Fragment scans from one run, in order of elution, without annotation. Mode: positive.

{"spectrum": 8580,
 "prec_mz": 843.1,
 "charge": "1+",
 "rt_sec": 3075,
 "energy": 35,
 "mz": [385.8,555.3,823.9],
 "rel_int": [30,25,100]}

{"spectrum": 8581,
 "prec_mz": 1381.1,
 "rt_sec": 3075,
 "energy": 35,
 "mz": [1185.5],
 "rel_int": [100]}

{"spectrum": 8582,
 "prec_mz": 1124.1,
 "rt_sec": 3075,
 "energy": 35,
 "mz": [1088.8],
 "rel_int": [100]}

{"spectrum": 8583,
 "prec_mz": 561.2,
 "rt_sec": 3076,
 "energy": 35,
 "mz": [161.2,252.1,496.1],
 "rel_int": [100,31,67]}

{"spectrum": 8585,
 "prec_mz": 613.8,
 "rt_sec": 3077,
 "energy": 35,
 "mz": [215.3,285.2,517.6,597.5],
 "rel_int": [100,59,99,49]}

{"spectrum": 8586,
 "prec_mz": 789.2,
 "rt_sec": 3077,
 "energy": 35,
 "mz": [406.9,604.4,741.6],
 "rel_int": [100,16,63]}

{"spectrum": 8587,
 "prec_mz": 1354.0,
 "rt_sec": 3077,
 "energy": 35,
 "mz": [542.4,1167.7],
 "rel_int": [52,100]}

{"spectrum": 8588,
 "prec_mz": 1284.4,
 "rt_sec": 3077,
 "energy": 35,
 "mz": [816.1,853.3,1017.9,1251.4,1253.6,1266.9],
 "rel_int": [25,100,14,58,46,84]}

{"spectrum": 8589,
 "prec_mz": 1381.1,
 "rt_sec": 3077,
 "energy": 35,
 "mz": [679.9,1059.1],
 "rel_int": [100,85]}

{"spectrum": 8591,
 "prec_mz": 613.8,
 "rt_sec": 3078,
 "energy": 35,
 "mz": [320.8,406.0,406.6,524.7,572.0,582.8,592.2,614.1],
 "rel_int": [16,24,42,32,41,100,34,13]}

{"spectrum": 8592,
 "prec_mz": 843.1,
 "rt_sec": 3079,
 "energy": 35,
 "mz": [358.1,445.7,452.4,623.1,711.6,728.3],
 "rel_int": [67,19,22,100,26,69]}

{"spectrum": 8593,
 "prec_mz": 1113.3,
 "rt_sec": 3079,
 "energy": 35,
 "mz": [304.0,397.7,837.7,932.2,971.4,1032.5,1057.5],
 "rel_int": [8,11,7,100,7,10,14]}

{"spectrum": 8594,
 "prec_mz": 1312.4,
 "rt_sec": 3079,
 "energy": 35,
 "mz": [590.9,844.7,1100.2,1270.2],
 "rel_int": [63,54,100,58]}

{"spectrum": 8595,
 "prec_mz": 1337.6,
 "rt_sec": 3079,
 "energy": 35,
 "mz": [1064.5],
 "rel_int": [100]}

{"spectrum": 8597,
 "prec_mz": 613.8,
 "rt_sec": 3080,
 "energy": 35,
 "mz": [568.1,595.2],
 "rel_int": [41,100]}

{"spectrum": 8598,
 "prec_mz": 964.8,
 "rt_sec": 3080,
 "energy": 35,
 "mz": [371.5,512.8,853.6],
 "rel_int": [100,19,65]}

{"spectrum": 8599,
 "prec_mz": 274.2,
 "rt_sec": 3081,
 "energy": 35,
 "mz": [147.1,211.2,239.1,257.1,259.2],
 "rel_int": [5,5,26,100,3]}

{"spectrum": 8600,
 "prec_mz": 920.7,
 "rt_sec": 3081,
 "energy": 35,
 "mz": [734.8,822.2],
 "rel_int": [22,100]}

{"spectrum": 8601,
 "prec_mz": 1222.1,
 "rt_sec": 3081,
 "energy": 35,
 "mz": [497.1,778.1,866.2,878.4,932.6,978.7,990.2,1090.1,1091.2,1222.2],
 "rel_int": [37,51,27,55,44,60,32,100,64,66]}

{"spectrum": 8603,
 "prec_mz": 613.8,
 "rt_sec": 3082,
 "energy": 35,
 "mz": [482.6,595.5],
 "rel_int": [21,100]}

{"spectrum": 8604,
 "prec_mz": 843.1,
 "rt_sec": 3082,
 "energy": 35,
 "mz": [224.9,678.4],
 "rel_int": [100,52]}

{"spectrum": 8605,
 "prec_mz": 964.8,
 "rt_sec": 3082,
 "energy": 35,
 "mz": [633.7,901.8,925.8],
 "rel_int": [84,45,100]}

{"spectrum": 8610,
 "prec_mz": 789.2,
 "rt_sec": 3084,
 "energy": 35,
 "mz": [603.7,742.8,746.2,753.0,769.2],
 "rel_int": [21,19,100,34,39]}

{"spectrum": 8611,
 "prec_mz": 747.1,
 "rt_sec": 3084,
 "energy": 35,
 "mz": [509.8],
 "rel_int": [100]}

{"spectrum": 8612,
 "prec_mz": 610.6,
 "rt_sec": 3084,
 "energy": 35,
 "mz": [535.3,593.0],
 "rel_int": [64,100]}

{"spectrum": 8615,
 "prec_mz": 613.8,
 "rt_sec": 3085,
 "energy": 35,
 "mz": [595.2],
 "rel_int": [100]}

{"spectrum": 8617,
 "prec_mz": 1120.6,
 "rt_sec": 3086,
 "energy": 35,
 "mz": [637.5],
 "rel_int": [100]}

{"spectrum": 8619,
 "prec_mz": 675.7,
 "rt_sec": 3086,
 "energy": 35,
 "mz": [365.5,657.0],
 "rel_int": [80,100]}

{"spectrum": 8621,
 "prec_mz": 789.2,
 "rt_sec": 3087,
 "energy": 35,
 "mz": [500.9,603.6,624.5,693.1,728.6],
 "rel_int": [100,46,80,38,61]}

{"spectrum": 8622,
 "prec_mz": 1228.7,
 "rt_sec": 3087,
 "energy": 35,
 "mz": [819.3],
 "rel_int": [100]}

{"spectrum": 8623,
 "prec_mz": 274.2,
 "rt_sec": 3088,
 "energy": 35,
 "mz": [201.9,239.2,257.0],
 "rel_int": [4,17,100]}

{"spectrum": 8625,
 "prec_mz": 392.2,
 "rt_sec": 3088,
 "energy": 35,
 "mz": [149.1,149.8,167.0,167.9,261.8,280.1,325.4,333.4,351.7,374.2],
 "rel_int": [41,22,19,28,52,100,26,24,22,26]}

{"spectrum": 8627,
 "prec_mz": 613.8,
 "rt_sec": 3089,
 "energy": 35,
 "mz": [164.6,429.6,523.1,533.2],
 "rel_int": [40,100,44,84]}

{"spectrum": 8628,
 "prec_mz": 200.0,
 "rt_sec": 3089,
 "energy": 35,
 "mz": [82.6,108.1,158.9,182.0,186.1],
 "rel_int": [10,4,100,12,23]}

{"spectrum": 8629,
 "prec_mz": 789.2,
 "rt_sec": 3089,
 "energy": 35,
 "mz": [388.9,603.7,649.9,779.4],
 "rel_int": [48,100,96,84]}

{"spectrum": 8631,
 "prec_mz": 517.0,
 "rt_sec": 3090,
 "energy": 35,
 "mz": [271.0,323.7,477.2,480.9],
 "rel_int": [16,13,100,20]}

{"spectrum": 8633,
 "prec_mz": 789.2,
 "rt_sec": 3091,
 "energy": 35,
 "mz": [603.4,753.6],
 "rel_int": [44,100]}

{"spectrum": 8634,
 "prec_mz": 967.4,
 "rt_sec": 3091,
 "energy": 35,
 "mz": [321.1],
 "rel_int": [100]}

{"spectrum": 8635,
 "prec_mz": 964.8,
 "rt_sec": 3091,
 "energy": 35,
 "mz": [570.3],
 "rel_int": [100]}

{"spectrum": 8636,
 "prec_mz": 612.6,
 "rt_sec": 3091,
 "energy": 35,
 "mz": [210.4,568.9,576.2,594.0],
 "rel_int": [7,5,10,100]}

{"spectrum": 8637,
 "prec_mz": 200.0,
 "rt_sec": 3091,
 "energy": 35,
 "mz": [71.1,130.1,158.9,182.1],
 "rel_int": [2,4,100,17]}

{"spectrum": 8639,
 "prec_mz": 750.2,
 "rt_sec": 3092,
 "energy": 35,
 "mz": [510.4,722.1,731.8,741.4],
 "rel_int": [75,100,58,63]}

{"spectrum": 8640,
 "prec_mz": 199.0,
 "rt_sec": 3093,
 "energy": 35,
 "mz": [82.9,85.2,97.0,98.2,114.9,120.8,125.9,136.5,157.9,163.2],
 "rel_int": [28,14,68,18,13,24,34,17,100,75]}

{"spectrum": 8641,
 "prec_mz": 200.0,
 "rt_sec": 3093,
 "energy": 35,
 "mz": [80.9,96.9,108.0,111.0,111.9,124.1,158.8,181.1,182.2],
 "rel_int": [45,91,12,11,21,22,100,36,71]}

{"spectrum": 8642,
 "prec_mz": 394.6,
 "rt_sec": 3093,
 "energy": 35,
 "mz": [225.3,283.3,301.2,341.2,375.8],
 "rel_int": [30,100,68,28,48]}

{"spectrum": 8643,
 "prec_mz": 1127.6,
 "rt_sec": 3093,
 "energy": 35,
 "mz": [613.8],
 "rel_int": [100]}

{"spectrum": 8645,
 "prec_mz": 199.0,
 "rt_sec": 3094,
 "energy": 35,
 "mz": [83.5,96.7,100.0,106.9,110.9,127.0,136.3,157.9,163.1,181.1],
 "rel_int": [22,52,19,20,44,14,13,100,25,66]}

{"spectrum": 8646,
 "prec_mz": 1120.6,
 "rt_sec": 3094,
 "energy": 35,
 "mz": [768.7,995.1],
 "rel_int": [38,100]}

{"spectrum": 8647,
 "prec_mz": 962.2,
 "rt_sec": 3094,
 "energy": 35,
 "mz": [801.8],
 "rel_int": [100]}

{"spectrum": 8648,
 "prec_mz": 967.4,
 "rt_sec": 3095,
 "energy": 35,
 "mz": [490.1,591.3,921.4,945.9],
 "rel_int": [38,44,27,100]}

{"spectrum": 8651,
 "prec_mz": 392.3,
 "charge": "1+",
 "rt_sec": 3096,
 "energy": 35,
 "mz": [148.8,149.9,166.9,260.1,261.4,280.0,328.6,348.5,375.5,378.1],
 "rel_int": [70,19,91,21,62,100,29,22,31,45]}

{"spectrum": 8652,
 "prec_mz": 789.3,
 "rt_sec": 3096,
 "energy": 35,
 "mz": [762.2],
 "rel_int": [100]}

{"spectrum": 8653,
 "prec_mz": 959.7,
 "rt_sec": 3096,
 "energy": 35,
 "mz": [318.3,648.5,797.9,942.1],
 "rel_int": [59,49,100,54]}

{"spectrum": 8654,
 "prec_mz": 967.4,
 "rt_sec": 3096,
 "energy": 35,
 "mz": [298.2,863.6],
 "rel_int": [53,100]}

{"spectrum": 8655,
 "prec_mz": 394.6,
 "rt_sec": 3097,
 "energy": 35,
 "mz": [155.2,181.2,265.4,269.4,311.2,337.1,341.3,374.1,376.6,377.4],
 "rel_int": [39,35,21,21,40,30,33,68,44,100]}

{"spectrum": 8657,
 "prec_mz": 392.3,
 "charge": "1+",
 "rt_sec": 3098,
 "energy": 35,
 "mz": [148.9,150.0,151.1,197.0,256.0,260.7,267.2,279.9,325.3,357.0],
 "rel_int": [100,9,31,13,9,13,51,35,9,12]}

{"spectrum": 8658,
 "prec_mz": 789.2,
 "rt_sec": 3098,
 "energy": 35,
 "mz": [603.5,748.1,769.7,770.7,772.0,780.0],
 "rel_int": [19,45,12,26,64,100]}

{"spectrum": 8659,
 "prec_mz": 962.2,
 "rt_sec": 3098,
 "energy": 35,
 "mz": [400.0,857.8,927.2],
 "rel_int": [100,24,15]}

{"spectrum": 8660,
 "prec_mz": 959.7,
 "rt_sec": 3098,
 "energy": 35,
 "mz": [346.2,689.1,732.4,776.6],
 "rel_int": [100,52,78,50]}

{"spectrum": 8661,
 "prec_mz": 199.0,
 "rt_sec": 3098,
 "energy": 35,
 "mz": [69.0,83.0,128.0,136.1,139.2,144.9,157.9,162.9,166.9,181.1],
 "rel_int": [24,22,23,23,21,25,41,33,27,100]}

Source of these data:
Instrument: LTQ-FT (Thermo Fisher Scientific)
Run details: blank or medium control
Dataset: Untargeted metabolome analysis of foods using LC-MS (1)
